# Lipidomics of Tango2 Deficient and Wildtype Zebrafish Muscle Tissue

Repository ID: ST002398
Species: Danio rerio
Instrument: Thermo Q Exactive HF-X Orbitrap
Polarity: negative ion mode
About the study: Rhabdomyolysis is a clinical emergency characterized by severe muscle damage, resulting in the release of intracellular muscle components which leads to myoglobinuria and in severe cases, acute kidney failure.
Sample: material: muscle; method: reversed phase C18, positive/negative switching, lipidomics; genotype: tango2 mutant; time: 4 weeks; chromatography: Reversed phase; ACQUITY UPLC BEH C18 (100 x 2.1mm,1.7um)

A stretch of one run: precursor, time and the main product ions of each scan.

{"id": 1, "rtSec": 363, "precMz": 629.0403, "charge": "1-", "mz": [629.0397,609.0303,578.2524,555.7595,162.8388,93.0493,64.0749,60.9206], "ab": [1000,27,17,15,28,15,16,34]}

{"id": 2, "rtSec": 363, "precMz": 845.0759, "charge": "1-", "mz": [845.0726,842.7505,726.5589,651.3243,572.8873,520.3851,495.9320,485.0268,482.7744,301.7032,219.1463,80.9952], "ab": [737,257,250,226,226,241,235,245,214,274,1000,214]}

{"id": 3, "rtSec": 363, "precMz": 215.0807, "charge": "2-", "mz": [219.1548,195.0063,194.9872,182.8598,170.8703,166.9922,159.0420,157.8624,153.1279,128.9948,126.8804,125.8724,122.8932,116.9950], "ab": [46,50,243,258,44,131,48,272,41,73,76,1000,60,52]}

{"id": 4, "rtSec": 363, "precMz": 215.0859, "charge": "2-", "mz": [197.1182,195.0069,194.9873,182.8596,171.1028,166.9923,159.0420,157.8624,153.1280,128.9952,126.8802,125.8724,122.8932,60.7651], "ab": [51,58,276,311,45,173,60,260,51,80,70,1000,65,50]}

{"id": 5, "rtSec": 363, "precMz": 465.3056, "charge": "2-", "mz": [465.3031,407.1219,265.0375,243.8585,215.7685,215.7421,168.9892,146.9376,126.8792,125.8727,96.9592,65.0305,60.7649,60.7620], "ab": [891,49,21,20,95,138,23,21,26,23,1000,25,31,25]}

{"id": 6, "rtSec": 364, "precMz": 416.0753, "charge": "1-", "mz": [416.0773,381.1084,160.8416], "ab": [305,27,1000]}

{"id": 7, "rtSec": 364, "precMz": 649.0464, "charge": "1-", "mz": [649.0460,629.0374,580.0502,435.0836,435.0231,387.0245,367.0165,347.0131,215.2260,215.1995,213.0143,126.9698,115.9158], "ab": [1000,25,26,11,216,16,30,29,98,84,30,12,11]}

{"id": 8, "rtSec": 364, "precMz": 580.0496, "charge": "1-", "mz": [580.0500,560.0430,559.0391,491.0454,481.3236,367.0355,351.9854,283.7024,219.1166,127.8690,124.8631], "ab": [1000,16,18,19,8,99,7,7,35,9,8]}

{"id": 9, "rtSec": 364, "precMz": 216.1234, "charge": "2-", "mz": [197.0031,184.8585,172.9925,170.8860,170.8701,157.8625,156.8941,145.0269,140.8989,126.8808,125.8724,61.9872,60.9188], "ab": [23,26,133,20,32,278,24,65,20,70,1000,30,31]}

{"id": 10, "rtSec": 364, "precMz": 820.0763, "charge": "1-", "mz": [820.0823,706.9518,701.8281,285.2689,100.9098,70.0353,60.9175], "ab": [1000,202,346,178,170,188,529]}

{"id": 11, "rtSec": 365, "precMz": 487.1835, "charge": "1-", "mz": [487.1836,466.9837,302.9837,301.1159,259.1068,216.0665,173.1015,173.0581,85.0398,73.0397], "ab": [628,29,30,35,1000,296,26,99,89,768]}

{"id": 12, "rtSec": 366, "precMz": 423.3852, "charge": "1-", "mz": [423.3851,383.0022,362.9865,339.0622,216.1194,216.0911,216.0581,216.0256,159.8933,158.8922,83.0662,60.9221,60.9191,55.8921], "ab": [1000,12,22,11,11,11,58,20,33,35,11,17,12,11]}
